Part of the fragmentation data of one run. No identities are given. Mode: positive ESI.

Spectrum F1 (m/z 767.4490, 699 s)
{"m_z": [680.787,696.476,163.115,548.220,177.029,344.163,661.438,334.757,566.880,638.369,551.482,673.350,104.108,752.541], "i": [100,94,92,89,86,83,83,81,78,75,72,72,69,69]}

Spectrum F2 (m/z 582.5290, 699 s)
{"m_z": [283.266,255.226,255.241,301.306,256.240,284.259], "i": [100,57,26,9,9,5]}

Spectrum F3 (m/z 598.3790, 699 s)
{"m_z": [461.265,218.118,553.353,589.336,175.141,373.280,377.226,378.913,554.450,302.189,561.849,587.114,312.214,515.941], "i": [100,81,72,69,62,62,59,53,53,52,52,50,47,47]}

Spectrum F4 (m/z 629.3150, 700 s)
{"m_z": [499.314,413.185,602.338,209.117,239.160,399.352,511.677,422.139,459.876,488.365,125.058,489.364,568.395,277.140], "i": [100,83,83,81,77,75,74,70,70,62,60,57,55,51]}

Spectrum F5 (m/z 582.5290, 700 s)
{"m_z": [255.235,283.271,283.257,311.311,227.203,370.268,373.226,284.271,498.298], "i": [100,41,25,8,6,5,4,4,4]}

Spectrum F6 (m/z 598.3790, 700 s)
{"m_z": [569.327,567.427,243.143,172.169,134.109,151.055,442.301,488.020,483.408,397.210,399.275,445.209,162.072,351.222], "i": [100,88,62,46,44,42,40,40,38,37,36,36,33,33]}

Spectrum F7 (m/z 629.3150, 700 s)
{"m_z": [372.231,433.281,435.237,591.394,582.834,379.180,427.229,161.068,602.800,117.091,539.393,612.458,617.469,384.245], "i": [100,85,79,74,60,53,50,48,47,45,45,45,44,42]}

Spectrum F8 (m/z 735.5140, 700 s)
{"m_z": [688.426,429.280,594.181,592.422,668.023,265.174,671.453,719.424,648.399,357.775,561.369,566.747,439.020,466.296], "i": [100,91,82,77,77,68,66,66,64,61,59,59,57,55]}

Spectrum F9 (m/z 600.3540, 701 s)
{"m_z": [412.941,133.084,356.226,573.026,481.366,434.993,427.211,554.374,181.126,361.771,391.245,462.795,467.330,116.077], "i": [100,89,79,71,69,56,55,55,51,49,49,49,49,48]}

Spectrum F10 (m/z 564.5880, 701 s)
{"m_z": [543.679,442.811,441.814,505.334,547.389,441.794,378.864,389.256,85.063,245.150,393.195,355.236,523.315,287.131], "i": [100,91,84,57,57,56,49,49,43,43,39,38,37,35]}

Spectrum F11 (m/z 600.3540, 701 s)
{"m_z": [583.440,403.350,415.255,81.080,553.303,148.080,298.211,323.183,564.440,263.143,355.271,414.105,514.171,554.339], "i": [100,84,80,77,70,69,66,62,61,58,52,52,52,52]}

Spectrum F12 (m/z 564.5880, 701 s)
{"m_z": [483.263,441.804,440.322,135.120,251.159,523.683,191.146,95.080,403.203,415.210,454.763,239.236,295.719,506.353], "i": [100,96,88,47,43,39,38,37,37,37,36,34,34,34]}

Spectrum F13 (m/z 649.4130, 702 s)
{"m_z": [631.454,504.480,429.352,394.186,625.431,320.045,335.228,205.790,293.209,587.883,587.286,631.281,96.927,598.869], "i": [100,85,78,75,73,71,65,56,55,53,51,49,47,47]}

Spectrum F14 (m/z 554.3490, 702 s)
{"m_z": [268.070,509.100,108.088,428.209,311.154,350.181,176.057,486.350,506.378,514.308,474.171,240.179,498.252,513.302], "i": [100,100,98,78,73,73,71,68,68,68,66,63,63,63]}

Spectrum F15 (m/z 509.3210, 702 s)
{"m_z": [272.216,320.217,142.161,386.830,121.105,468.315,405.761,260.208,449.252,492.264,222.162,325.258,363.236,385.251], "i": [100,50,34,34,33,29,28,27,27,27,26,26,26,26]}

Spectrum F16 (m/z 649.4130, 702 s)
{"m_z": [541.263,600.376,462.370,508.359,572.995,591.532,586.283,499.120,528.278,620.403,252.143,427.218,494.282,395.320], "i": [100,90,71,59,49,48,47,45,42,42,41,40,39,37]}

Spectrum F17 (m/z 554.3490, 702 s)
{"m_z": [554.344,508.512,513.363,125.103,416.293,427.247,537.242,379.202,494.373,145.106,295.233,511.258,189.092,251.125], "i": [100,37,35,28,28,21,21,20,19,19,18,18,17,17]}

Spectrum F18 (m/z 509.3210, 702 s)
{"m_z": [216.186,413.277,177.022,469.219,491.332,457.334,412.224,335.185,138.098,463.187,123.115,238.966,284.064,377.219], "i": [100,72,67,54,50,46,44,42,38,38,36,36,36,35]}

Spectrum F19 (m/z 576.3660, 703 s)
{"m_z": [185.149,221.129,209.097,342.711,558.359,406.224,548.334,314.900,514.392,453.184,451.301,383.198,558.479,221.154], "i": [100,91,81,55,51,50,47,46,45,43,38,36,36,35]}

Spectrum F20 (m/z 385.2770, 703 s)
{"m_z": [247.238,135.121,247.252,121.113,143.004,107.088,97.103,191.179,81.071,282.308,137.094,281.262,95.088,126.909], "i": [100,99,93,57,54,53,50,46,37,35,34,34,33,33]}

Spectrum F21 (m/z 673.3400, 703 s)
{"m_z": [468.281,338.222,217.212,635.828,197.092,234.137,396.217,617.457,585.495,591.446,395.133,517.279,562.469,606.261], "i": [100,99,79,72,51,47,43,43,40,40,38,36,36,35]}

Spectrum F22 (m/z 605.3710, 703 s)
{"m_z": [605.368,364.928,437.218,310.197,142.053,117.089,151.118,200.966,350.206,491.176,262.062,363.228,316.152,153.098], "i": [100,33,30,22,21,17,17,15,15,15,14,14,14,13]}

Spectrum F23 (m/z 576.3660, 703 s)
{"m_z": [332.145,240.996,488.300,130.087,321.200,148.119,345.194,188.046,109.033,117.091,422.313,494.322,549.282,559.505], "i": [100,72,69,64,64,59,59,52,50,50,50,50,50,50]}

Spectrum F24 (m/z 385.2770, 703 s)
{"m_z": [247.246,368.241,107.084,118.002,109.103,93.072,135.116,247.263,163.148,248.244,95.084,136.123,146.994,254.188], "i": [100,61,56,56,45,43,41,41,40,40,37,32,32,32]}

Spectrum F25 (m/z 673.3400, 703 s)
{"m_z": [626.023,453.223,419.211,396.365,490.249,283.959,399.125,241.145,137.078,426.766,511.052,107.091,257.193,391.073], "i": [100,55,41,39,38,34,32,31,29,29,29,28,28,27]}

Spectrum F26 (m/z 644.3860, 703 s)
{"m_z": [644.395,484.327,627.403,130.037,518.825,177.109,176.107,353.236,514.225,607.471,617.976,497.319,561.314,577.245], "i": [100,11,7,6,4,4,4,4,3,3,3,3,3,3]}

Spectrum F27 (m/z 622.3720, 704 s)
{"m_z": [622.376,432.313,324.706,341.190,403.706,501.958,416.282,447.023,262.093,277.217,246.777,251.165,370.161,415.017], "i": [100,26,15,14,13,13,12,12,11,10,8,8,8,7]}

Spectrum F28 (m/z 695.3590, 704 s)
{"m_z": [695.363,220.117,433.762,523.906,159.137,353.225,417.358,463.079,480.717,600.443,677.035,408.239,133.098,545.477], "i": [100,8,6,5,4,4,4,4,4,4,4,4,3,3]}

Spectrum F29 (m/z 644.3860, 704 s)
{"m_z": [582.450,322.209,636.200,379.230,614.400,227.130,113.067,472.298,103.076,245.230,539.293,551.220,562.139,570.440], "i": [100,40,39,37,35,34,33,28,27,27,25,25,25,24]}

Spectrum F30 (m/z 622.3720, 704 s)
{"m_z": [427.210,487.258,272.227,525.285,469.072,224.142,473.292,339.085,411.221,603.321,98.063,100.116,267.125,490.746], "i": [100,96,82,74,63,60,60,54,44,44,42,40,40,40]}

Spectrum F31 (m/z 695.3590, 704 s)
{"m_z": [558.699,177.038,232.181,615.387,662.748,339.184,510.323,489.163,679.948,485.365,659.399,679.320,629.146,606.189], "i": [100,41,38,31,31,29,29,26,22,22,21,21,20,19]}

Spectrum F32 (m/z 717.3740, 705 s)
{"m_z": [717.380,367.090,647.329,577.529,699.354,427.196,649.415,554.285,565.374,178.114,553.753,312.303,416.282,699.487], "i": [100,9,7,6,6,5,5,4,4,4,4,4,4,4]}

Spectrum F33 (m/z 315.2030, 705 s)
{"m_z": [131.090,173.136,133.104,185.130,159.118,117.076,133.098,131.081,211.153,207.108,109.098,219.142,241.983,95.086], "i": [100,75,72,52,48,44,34,32,31,29,28,27,27,26]}

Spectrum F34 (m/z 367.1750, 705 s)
{"m_z": [187.941,335.194,270.203,350.200,135.083,179.077,327.250,339.118,144.141,265.200,324.248,308.166,253.145,81.071], "i": [100,100,96,89,63,63,61,61,56,54,53,51,47,44]}

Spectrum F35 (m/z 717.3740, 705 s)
{"m_z": [207.093,577.510,252.188,577.432,713.085,598.425,627.906,699.438,109.066,125.106,503.320,679.371,513.129,213.148], "i": [100,98,94,90,90,82,74,74,66,66,66,60,56,52]}

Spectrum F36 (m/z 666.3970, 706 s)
{"m_z": [649.429,484.857,207.077,449.270,481.345,109.075,215.127,306.096,631.895,549.506,569.510,431.334,626.822,626.191], "i": [100,78,64,62,53,52,51,51,51,49,44,41,38,37]}

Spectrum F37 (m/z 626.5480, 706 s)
{"m_z": [269.250,297.280,545.412,255.236,283.260,534.706,609.431,241.221,297.259,609.367,87.082,485.891,264.160,387.245], "i": [100,46,37,36,36,27,26,17,17,14,13,10,9,9]}

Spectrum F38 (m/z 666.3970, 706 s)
{"m_z": [666.399,317.217,649.426,609.916,357.353,543.869,656.094,241.046,262.170,324.210,607.578,613.778,625.927,630.170], "i": [100,23,23,21,16,14,14,12,12,12,12,12,12,12]}

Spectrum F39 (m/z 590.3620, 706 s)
{"m_z": [554.364,545.820,390.438,454.304,441.278,554.383,154.883,380.942,362.277,572.322,531.322,328.138,387.193,216.174], "i": [100,95,87,73,68,57,48,44,40,39,35,33,33,32]}

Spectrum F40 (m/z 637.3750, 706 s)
{"m_z": [463.304,546.867,471.346,491.330,103.046,532.807,240.183,360.203,467.791,580.311,382.129,297.167,193.168,361.241], "i": [100,79,70,63,57,48,46,43,41,41,36,33,32,32]}

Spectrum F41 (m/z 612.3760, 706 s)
{"m_z": [612.372,572.408,363.189,462.300,109.103,341.229,214.997,393.257,525.411,357.166,464.053,97.066,263.132,550.333], "i": [100,37,19,17,16,14,14,14,13,12,12,11,11,10]}

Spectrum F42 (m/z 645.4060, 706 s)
{"m_z": [645.406,405.243,214.135,586.262,97.029,440.814,516.302,401.101,214.038,116.081,322.926,376.214,484.326,518.072], "i": [100,22,11,11,10,10,10,9,9,9,9,8,8,8]}

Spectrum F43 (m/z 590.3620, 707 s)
{"m_z": [154.092,395.247,554.878,407.138,409.065,572.337,121.105,555.354,407.236,555.370,146.040,403.229,480.286,253.934], "i": [100,85,76,71,71,71,64,63,59,59,53,53,50,47]}

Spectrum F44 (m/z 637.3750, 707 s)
{"m_z": [491.343,515.442,97.069,619.358,373.280,627.922,310.205,396.069,402.196,200.067,425.290,505.258,518.256,479.268], "i": [100,31,30,24,23,23,22,22,22,21,20,19,19,18]}

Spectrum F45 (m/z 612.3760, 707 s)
{"m_z": [481.195,479.778,133.086,490.292,277.193,601.004,386.111,514.848,422.258,299.259,370.109,510.856,283.278,584.410], "i": [100,95,84,80,77,77,75,75,73,70,68,68,66,66]}

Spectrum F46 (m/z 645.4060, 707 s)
{"m_z": [645.400,411.211,133.083,490.306,389.257,156.093,208.050,554.355,357.729,588.998,560.774,605.373,584.121,374.139], "i": [100,14,12,11,10,9,9,9,8,8,7,7,7,7]}

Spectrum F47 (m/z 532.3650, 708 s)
{"m_z": [492.315,395.310,117.100,117.091,108.086,317.181,389.050,458.226,222.184,99.080,134.097,195.103,260.205,491.320], "i": [100,87,78,63,59,54,54,51,49,44,43,43,41,40]}

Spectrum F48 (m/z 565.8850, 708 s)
{"m_z": [197.085,424.304,527.173,549.270,322.158,447.380,390.247,224.167,371.286,217.088,534.644,123.121,300.986,370.050], "i": [100,94,86,80,55,55,53,52,50,47,47,45,44,44]}

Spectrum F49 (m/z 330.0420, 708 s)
{"m_z": [247.992,121.088,122.092,83.089,230.130,134.095,248.997,169.988,120.085,218.114,106.070,218.161,289.149,109.067], "i": [100,70,14,12,9,7,7,6,6,5,5,5,5,5]}

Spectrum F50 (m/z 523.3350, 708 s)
{"m_z": [211.100,211.089,379.122,257.239,240.274,496.965,279.043,473.794,478.357,267.127,273.176,462.365,177.027,377.214], "i": [100,67,43,37,34,33,26,26,26,24,24,24,22,22]}

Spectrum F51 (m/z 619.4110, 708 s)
{"m_z": [523.780,481.324,141.096,223.092,387.978,457.121,544.801,194.122,237.147,324.214,326.180,435.215,558.991,248.829], "i": [100,59,37,30,26,26,25,24,23,23,21,21,20,20]}

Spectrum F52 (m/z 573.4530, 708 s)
{"m_z": [236.138,546.398,555.478,228.979,513.436,465.408,322.214,193.128,514.465,110.102,319.149], "i": [100,6,5,5,5,5,4,4,4,4,4]}

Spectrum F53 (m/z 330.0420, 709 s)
{"m_z": [247.992,121.086,121.093,106.067,120.081,248.997,147.052,219.106,249.118,124.087,160.110,134.092,120.092,273.164], "i": [100,41,34,21,20,8,6,6,5,5,5,5,5,5]}

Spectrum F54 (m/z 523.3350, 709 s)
{"m_z": [211.098,484.246,424.292,207.042,441.820,177.062,380.915,283.147,294.215,421.304,495.397,506.419,81.072,193.124], "i": [100,92,74,67,61,53,50,47,45,45,45,45,42,42]}

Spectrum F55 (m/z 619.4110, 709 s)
{"m_z": [516.188,242.292,149.061,296.222,392.265,601.454,611.891,277.140,391.284,461.317,522.206,538.917,448.298,578.419], "i": [100,64,51,45,44,44,44,40,39,36,36,35,33,33]}

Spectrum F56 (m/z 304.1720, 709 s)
{"m_z": [208.116,246.128,261.156,221.125,235.097,217.045,137.099,133.104,214.122,264.123,221.115,163.025,167.117,276.135], "i": [100,85,85,80,69,65,60,52,52,50,49,48,44,44]}

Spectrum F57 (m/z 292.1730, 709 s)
{"m_z": [278.101,91.054,264.171,95.058,220.105,278.088,105.079,145.098,193.016,235.131,274.137,278.191,277.175,95.049], "i": [100,72,62,60,50,43,40,40,40,40,40,40,38,37]}

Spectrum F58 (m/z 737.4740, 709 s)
{"m_z": [589.360,629.333,660.875,382.254,458.787,639.419,512.173,588.277,670.805,679.988,434.254,562.362,442.283,642.105], "i": [100,89,77,61,60,58,56,56,56,56,54,53,47,47]}

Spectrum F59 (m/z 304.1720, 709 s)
{"m_z": [304.168,222.129,247.131,221.119,167.107,263.215,288.168,204.881,94.068,179.088,116.052,111.121,273.170,193.920], "i": [100,95,63,54,48,48,48,41,37,37,35,34,34,32]}

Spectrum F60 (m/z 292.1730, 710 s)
{"m_z": [94.083,232.117,277.157,292.173,249.146,249.165,236.124,263.165,235.119,250.153,153.067,93.075,168.009,81.042], "i": [100,98,94,81,77,76,74,68,61,58,47,45,45,44]}

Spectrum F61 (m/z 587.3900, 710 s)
{"m_z": [587.394,333.656,123.080,142.173,554.379,533.763,153.112,341.137,367.191,538.354,543.149,265.174,340.199,214.121], "i": [100,29,18,18,16,12,10,10,9,9,9,9,8,8]}

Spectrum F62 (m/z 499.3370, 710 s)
{"m_z": [150.057,261.001,90.980,361.222,314.264,442.278,437.784,325.961,208.168,211.140,341.232,355.241,434.211,157.061], "i": [100,84,75,69,67,66,59,50,48,42,42,42,42,39]}

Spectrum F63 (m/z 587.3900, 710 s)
{"m_z": [345.107,206.146,278.180,381.183,222.134,181.136,402.300,506.668,387.229,338.972,365.288,523.884,419.245,439.129], "i": [100,88,86,84,67,61,61,61,55,53,53,53,51,51]}

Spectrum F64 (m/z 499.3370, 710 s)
{"m_z": [364.197,310.167,325.118,269.249,420.126,221.114,307.148,316.048,418.230,150.104,219.115,377.216,481.395,283.190], "i": [100,63,57,52,48,45,45,42,42,40,40,40,38,37]}

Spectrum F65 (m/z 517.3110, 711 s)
{"m_z": [211.090,482.379,191.165,391.173,397.177,347.114,144.079,329.172,194.150,259.136,239.160,282.200,323.217,320.250], "i": [100,58,46,43,38,37,34,33,30,30,29,29,29,27]}

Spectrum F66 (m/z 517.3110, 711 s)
{"m_z": [147.065,446.390,117.096,365.738,415.030,281.067,474.376,367.190,291.228,499.255,481.160,173.033,372.215,203.156], "i": [100,95,66,58,56,53,50,48,45,45,41,39,39,37]}

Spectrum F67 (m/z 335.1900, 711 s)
{"m_z": [177.079,210.127,291.194,219.100,317.211,252.140,293.141,82.064,267.101,165.052,291.184,104.997,150.103,215.049], "i": [100,100,67,52,50,47,47,45,45,42,37,37,37,35]}

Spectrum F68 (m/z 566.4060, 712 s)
{"m_z": [443.800,160.048,300.161,544.973,556.984,309.280,540.655,335.228,348.192,239.070,525.333,289.080,294.109,123.074], "i": [100,92,85,80,71,59,59,56,53,47,47,42,42,41]}

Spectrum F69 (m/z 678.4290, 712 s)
{"m_z": [318.237,383.229,429.139,483.086,525.990,643.388,299.214,651.321,313.277,509.323,648.435,510.125,538.478,181.119], "i": [100,84,67,50,47,47,45,45,43,43,43,41,41,40]}

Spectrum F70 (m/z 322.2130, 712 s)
{"m_z": [281.053,248.997,265.023,282.056,266.010,282.036,283.055,249.167,238.127,280.192,199.113,222.091,156.078,252.092], "i": [100,47,36,31,12,10,9,8,8,7,7,6,6,6]}

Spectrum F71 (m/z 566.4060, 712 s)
{"m_z": [540.320,166.097,352.174,325.215,377.185,484.181,89.062,101.058,437.781,523.373,503.294,286.193,133.082,177.115], "i": [100,90,51,46,46,46,45,44,42,42,39,37,35,35]}

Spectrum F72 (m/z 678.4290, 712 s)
{"m_z": [533.331,309.293,130.045,410.171,537.417,527.272,231.160,442.252,495.447,564.520,637.213,350.203,672.450,349.171], "i": [100,77,64,55,54,52,50,50,46,46,46,45,45,43]}

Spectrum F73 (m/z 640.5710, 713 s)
{"m_z": [283.264,311.297,284.268,255.229], "i": [100,11,11,5]}

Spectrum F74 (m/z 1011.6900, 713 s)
{"m_z": [1011.680,1007.299,487.190,914.964,771.306,942.769,577.402,733.186,752.703,874.578,930.169,943.142,562.364,918.464], "i": [100,6,3,3,2,2,2,2,2,2,2,2,2,2]}

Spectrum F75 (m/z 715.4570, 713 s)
{"m_z": [715.465,429.210,634.917,535.481,575.532,631.450,496.505,517.222,226.165,170.156,478.797,486.193,489.355,526.316], "i": [100,7,4,4,4,4,4,4,3,3,3,3,3,3]}

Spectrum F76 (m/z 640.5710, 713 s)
{"m_z": [283.263,255.232,284.268,311.294], "i": [100,14,12,9]}

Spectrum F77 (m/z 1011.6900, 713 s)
{"m_z": [1011.701,952.615,638.353,966.390,1007.817,829.864,918.615,967.694,640.598,839.364,815.368,161.057,772.356,843.534], "i": [100,5,4,4,4,4,4,4,3,3,3,3,3,3]}

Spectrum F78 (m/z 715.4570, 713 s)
{"m_z": [155.100,116.117,699.533,319.227,186.117,438.203,669.578,688.403,183.138,645.859,525.308,171.107,675.441,697.493], "i": [100,73,69,61,56,56,56,51,49,49,47,42,42,42]}

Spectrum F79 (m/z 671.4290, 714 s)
{"m_z": [394.253,544.218,420.256,588.344,251.128,575.301,429.212,643.217,397.186,469.731,501.155,500.241,654.393,635.429], "i": [100,100,97,92,90,90,83,83,75,75,75,70,70,67]}

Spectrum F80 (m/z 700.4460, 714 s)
{"m_z": [600.493,578.444,693.950,231.203,347.143,319.116,131.097,654.423,620.111,151.107,549.500,654.399,360.216,682.248], "i": [100,94,71,47,44,36,30,30,29,28,28,28,27,27]}

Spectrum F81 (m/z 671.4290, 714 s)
{"m_z": [671.439,630.365,399.058,654.440,520.355,216.147,557.382,207.059,593.416,468.304,508.335,182.091,275.239,353.236], "i": [100,13,10,8,6,5,4,3,3,3,3,3,3,3]}

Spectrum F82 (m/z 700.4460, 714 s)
{"m_z": [303.192,386.723,580.270,391.801,443.215,561.305,633.253,664.613,246.133,652.293,687.231,377.259,566.194,590.355], "i": [100,40,33,32,27,25,25,25,18,18,18,17,17,17]}

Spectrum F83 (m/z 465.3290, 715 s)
{"m_z": [367.196,465.325,447.226,121.104,227.198,177.031,264.922,363.085,406.070,223.093,424.512,308.217,271.246,319.238], "i": [100,94,72,59,45,40,33,33,28,26,26,25,22,22]}

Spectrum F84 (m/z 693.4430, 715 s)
{"m_z": [323.248,274.201,361.996,517.160,490.326,676.391,335.195,506.167,636.350,413.245,636.194,383.163,427.288,472.422], "i": [100,52,49,46,40,40,36,36,36,33,32,31,29,29]}

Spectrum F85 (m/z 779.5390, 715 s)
{"m_z": [486.379,566.442,710.926,244.205,665.318,418.990,113.065,381.211,605.376,695.270,725.938,214.117,732.432,490.271], "i": [100,78,65,63,55,53,50,48,48,45,45,43,43,42]}

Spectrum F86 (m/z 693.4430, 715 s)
{"m_z": [603.341,591.307,351.218,419.878,452.769,549.392,583.378,143.139,229.200,387.262,409.751,685.439,367.225,677.847], "i": [100,58,47,45,45,43,43,37,33,30,30,30,28,28]}

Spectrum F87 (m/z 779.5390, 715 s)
{"m_z": [779.549,762.018,512.471,446.892,713.404,379.189,175.124,552.680,409.042,539.830,708.916,736.378,566.802,590.431], "i": [100,7,4,4,3,3,2,2,2,2,2,2,2,2]}

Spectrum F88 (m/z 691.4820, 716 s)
{"m_z": [691.489,555.209,590.465,385.247,304.161,151.151,344.019,520.380,209.173,237.010,432.242,587.280,163.118,574.329], "i": [100,5,4,4,3,3,2,2,2,2,2,2,2,2]}

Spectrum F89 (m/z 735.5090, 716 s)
{"m_z": [651.335,718.495,636.418,647.494,619.184,337.271,300.088,531.266,675.484,699.378,291.149,425.291,472.345,383.165], "i": [100,65,63,61,60,56,55,53,48,47,45,45,45,44]}

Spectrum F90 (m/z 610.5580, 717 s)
{"m_z": [283.264,311.296,255.234,284.263,284.278], "i": [100,13,6,6,5]}

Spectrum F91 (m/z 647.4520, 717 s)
{"m_z": [533.324,295.271,521.312,157.103,521.256,580.413,636.277,200.103,598.420,250.135,573.322,546.334,125.099,249.124], "i": [100,87,82,73,65,60,60,55,53,49,49,45,44,44]}

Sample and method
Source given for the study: cover crops
Study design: Root exudates of about 19 cover crop species were profiled by untapped LC-MS/MS in data-dependent acquisition mode. Each species has about three replicates, alongside pooled QC and blank samples. The design supports comparing exudate profiles between species.
Preparation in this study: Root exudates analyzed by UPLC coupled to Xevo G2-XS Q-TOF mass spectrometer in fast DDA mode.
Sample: material: root exudate
Title: CoverCrop RootExudates LCMS/MS DDA
Keywords: cover crops
